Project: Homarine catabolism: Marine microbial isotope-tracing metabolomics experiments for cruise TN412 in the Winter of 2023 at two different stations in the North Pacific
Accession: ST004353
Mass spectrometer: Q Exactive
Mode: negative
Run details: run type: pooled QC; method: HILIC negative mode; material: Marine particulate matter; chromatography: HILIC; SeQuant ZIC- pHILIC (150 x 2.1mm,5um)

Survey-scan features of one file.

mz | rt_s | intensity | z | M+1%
212.132 | 308 | 6.0e4 | - | -
214.081 | 309 | 1.3e5 | - | -
103.039 | 309 | 1.1e5 | - | -
440.861 | 309 | 3.5e4 | - | -
61.027 | 310 | 9.0e4 | - | -
212.017 | 310 | 4.3e4 | - | -
83.035 | 310 | 3.8e4 | - | -
95.975 | 312 | 5.9e4 | - | -
211.278 | 312 | 3.9e4 | - | -
61.002 | 314 | 1.8e5 | - | -
135.043 | 314 | 4.1e4 | - | -
417.976 | 314 | 2.9e4 | - | -
114.935 | 315 | 9.9e4 | - | -
71.013 | 316 | 4.0e4 | - | -
74.990 | 320 | 6.1e4 | - | -
272.019 | 321 | 4.9e4 | - | -
222.970 | 321 | 3.2e4 | - | -
117.928 | 322 | 5.0e4 | - | -
239.113 | 322 | 3.9e4 | - | -
226.987 | 323 | 3.6e4 | - | -
214.080 | 324 | 1.5e5 | - | -
114.935 | 324 | 1.1e5 | - | -
115.039 | 325 | 1.2e5 | - | -
212.876 | 327 | 3.9e4 | - | -
194.906 | 328 | 4.3e4 | - | -
111.019 | 329 | 4.9e4 | - | -
215.010 | 329 | 3.7e4 | - | -
124.076 | 329 | 2.8e4 | - | -
82.040 | 330 | 5.3e4 | - | -
61.011 | 330 | 4.0e4 | - | -
227.202 | 330 | 2.7e4 | - | -
283.630 | 331 | 4.6e4 | - | -
238.128 | 331 | 6.0e4 | - | -
172.957 | 333 | 5.9e4 | - | -
145.051 | 333 | 5.3e4 | - | -
78.918 | 333 | 3.3e4 | - | -
107.035 | 334 | 1.1e5 | - | -
61.027 | 335 | 7.7e4 | - | -
311.169 | 335 | 4.5e4 | - | -
146.024 | 337 | 5.9e4 | - | -
473.283 | 337 | 5.9e4 | - | -
221.154 | 338 | 4.0e4 | - | -
212.017 | 339 | 4.6e4 | - | -
250.036 | 339 | 4.5e4 | - | -
207.066 | 340 | 1.2e5 | - | -
117.018 | 340 | 3.5e4 | - | -
114.935 | 341 | 9.5e4 | - | -
194.906 | 341 | 5.0e4 | - | -
80.916 | 341 | 3.5e4 | - | -
124.027 | 341 | 2.8e4 | - | -
109.040 | 343 | 1.2e5 | - | -
132.056 | 343 | 9.0e4 | - | -
91.029 | 343 | 7.7e4 | - | -
82.029 | 343 | 4.5e4 | - | -
377.983 | 344 | 5.8e4 | - | -
226.982 | 345 | 2.8e4 | - | -
84.008 | 346 | 1.0e5 | - | -
222.970 | 346 | 3.4e4 | - | -
178.026 | 347 | 3.6e4 | - | -
61.017 | 348 | 4.4e4 | - | -
227.202 | 348 | 4.3e4 | - | -
124.071 | 348 | 2.8e4 | - | -
61.027 | 349 | 7.9e4 | - | -
188.905 | 349 | 5.3e4 | - | -
80.916 | 349 | 3.9e4 | - | -
313.910 | 350 | 3.0e4 | - | -
211.882 | 352 | 5.1e4 | - | -
61.998 | 353 | 1.3e5 | - | -
207.945 | 354 | 6.2e4 | - | -
273.918 | 354 | 4.7e4 | - | -
283.630 | 355 | 4.5e4 | - | -
141.001 | 357 | 1.1e5 | - | -
148.112 | 357 | 5.8e4 | - | -
252.930 | 357 | 4.3e4 | - | -
171.138 | 359 | 6.2e4 | - | -
107.035 | 359 | 6.1e4 | - | -
211.278 | 359 | 4.2e4 | - | -
212.876 | 359 | 3.7e4 | - | -
61.001 | 360 | 2.1e5 | - | -
161.913 | 360 | 9.4e4 | - | -
316.921 | 361 | 4.5e4 | - | -
238.128 | 361 | 4.1e4 | - | -
62.984 | 362 | 1.6e5 | - | -
209.949 | 363 | 7.2e4 | - | -
401.899 | 363 | 4.4e4 | - | -
61.027 | 364 | 6.7e4 | - | -
130.991 | 364 | 3.4e4 | - | -
61.998 | 364 | 1.0e5 | - | -
212.132 | 364 | 5.6e4 | - | -
184.007 | 365 | 5.6e4 | - | -
205.159 | 366 | 1.8e5 | - | -
293.176 | 366 | 6.0e4 | - | -
129.018 | 366 | 4.4e4 | - | -
211.278 | 366 | 3.8e4 | - | -
83.024 | 367 | 2.8e5 | - | -
92.024 | 367 | 6.7e4 | - | -
112.984 | 367 | 3.0e4 | - | -
325.185 | 368 | 4.4e4 | - | -
129.055 | 368 | 3.5e4 | - | -
311.169 | 372 | 3.4e4 | - | -
